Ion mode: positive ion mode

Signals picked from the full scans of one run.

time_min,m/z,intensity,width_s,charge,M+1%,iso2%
1.94,348.056,4.4e2,4,-,-,-
1.95,132.103,3.5e2,4,-,-,-
1.98,269.100,6.5e2,3,-,-,-
1.98,136.064,5.1e2,4,-,-,-
1.98,270.099,1.2e2,3,-,-,-
2.05,152.058,2.0e2,4,-,-,-
2.05,284.089,1.2e2,4,-,-,-
2.13,334.150,9.3e1,4,-,-,-
2.16,229.150,1.6e2,4,-,-,-
2.18,261.136,1.0e2,4,-,-,-
2.30,538.093,8.2e1,3,-,-,-
2.39,217.152,7.7e1,3,-,-,-
2.46,247.121,1.2e2,3,-,-,-
2.51,349.977,2.5e2,3,1,28,-
2.55,120.080,6.3e2,2,-,-,-
2.55,167.090,1.5e2,3,-,-,-
2.55,121.088,1.0e2,2,-,-,-
2.58,137.064,9.5e1,4,-,-,-
2.60,434.139,8.1e1,6,-,-,-
2.60,368.084,8.5e1,4,-,-,-
2.64,384.096,2.4e2,3,-,-,-
2.66,203.140,7.7e1,3,-,-,-
2.67,281.140,1.3e2,3,-,-,-
2.71,220.111,5.7e2,3,-,-,-
2.71,404.129,1.1e2,3,-,-,-
2.73,219.129,2.8e2,3,-,-,-
2.77,404.124,1.1e2,4,-,-,-
2.77,308.078,7.7e1,2,-,-,-
2.78,219.043,1.5e2,3,-,-,-
2.85,203.137,1.6e2,3,-,-,-
2.85,233.144,1.1e2,3,-,-,-
2.93,474.144,8.3e2,2,-,-,-
2.93,335.101,7.9e1,2,-,-,-
2.93,243.130,7.7e1,4,-,-,-
2.93,319.125,9.5e1,4,1,19,-
3.04,298.085,3.9e2,3,-,-,-
3.05,501.094,2.0e2,3,-,-,-
3.09,229.149,9.5e1,9,-,-,-
3.09,231.164,9.4e1,3,-,-,-
3.10,235.138,1.4e2,3,-,-,-
3.19,158.963,8.1e1,95,-,-,-
3.20,205.093,3.5e2,3,1,15,-
3.20,189.071,1.6e2,3,-,-,-
3.24,307.158,1.8e2,5,-,-,-
3.26,561.202,3.6e2,2,1,31,-
3.31,359.213,9.7e1,3,-,-,-
3.35,231.164,2.3e2,4,-,-,-
3.35,757.162,1.5e2,3,1,37,-
3.46,787.181,1.1e2,3,-,-,-
3.51,611.121,1.9e2,4,-,-,-
3.54,457.088,8.2e1,3,-,-,-
3.55,347.115,1.3e2,3,-,-,-
3.60,582.114,2.3e3,3,1,28,6
3.60,563.106,1.6e2,4,-,-,-
3.60,1162.193,1.4e2,2,1,45,-
3.61,580.099,1.5e2,3,-,-,-
3.61,613.097,1.3e2,5,-,-,-
3.62,693.024,1.5e2,5,-,-,-
3.62,436.151,1.5e2,11,1,27,-
3.62,579.093,8.2e1,3,-,-,-
3.64,438.166,1.3e2,4,-,-,-
3.64,177.054,1.6e2,4,-,-,-
3.67,449.083,1.2e2,4,-,-,-
3.67,467.091,1.1e2,3,-,-,-
3.70,401.136,8.2e1,3,-,-,-
3.73,437.177,1.0e2,4,-,-,-
3.76,158.962,7.8e1,10,-,-,-
3.78,595.123,4.4e2,3,1,34,17
3.78,408.153,1.2e2,4,-,-,-
3.78,265.146,9.5e1,2,-,-,-
3.81,582.114,2.5e3,6,1,31,7
3.81,580.104,1.8e2,7,-,-,-
3.81,1161.197,1.7e2,2,-,-,-
3.82,579.094,9.7e1,6,-,-,-
3.83,406.145,1.7e2,10,1,28,-
3.84,727.152,1.4e2,3,-,-,-
3.85,581.102,4.8e3,4,-,-,-
3.85,408.159,2.1e2,3,-,-,-
3.86,613.096,1.3e2,5,-,-,-
3.86,1161.199,2.2e2,2,1,55,-
3.86,563.100,1.9e2,5,-,-,-
3.86,584.122,1.7e2,4,-,-,-
3.87,245.178,1.8e2,3,-,-,-
3.89,566.119,2.9e3,3,1,30,6
3.89,547.107,2.7e2,3,-,-,-
3.89,1129.210,1.3e2,2,1,60,-
3.90,723.038,2.7e2,2,-,-,-
3.90,233.082,1.1e2,3,-,-,-
3.92,209.150,9.5e1,3,-,-,-
3.92,612.123,4.8e3,3,1,36,9
3.92,1221.208,2.9e2,3,-,-,-
3.92,612.688,1.8e2,3,-,-,-
3.93,449.084,4.2e2,3,1,27,-
3.93,610.108,2.6e2,4,-,-,-
3.93,664.023,1.7e2,5,-,-,-
3.93,643.107,1.7e2,3,1,35,-
3.93,665.035,1.7e2,5,1,34,-
3.93,609.103,1.4e2,3,-,-,-
3.93,1274.111,1.4e2,2,-,-,-
3.95,515.108,1.0e2,3,-,-,-
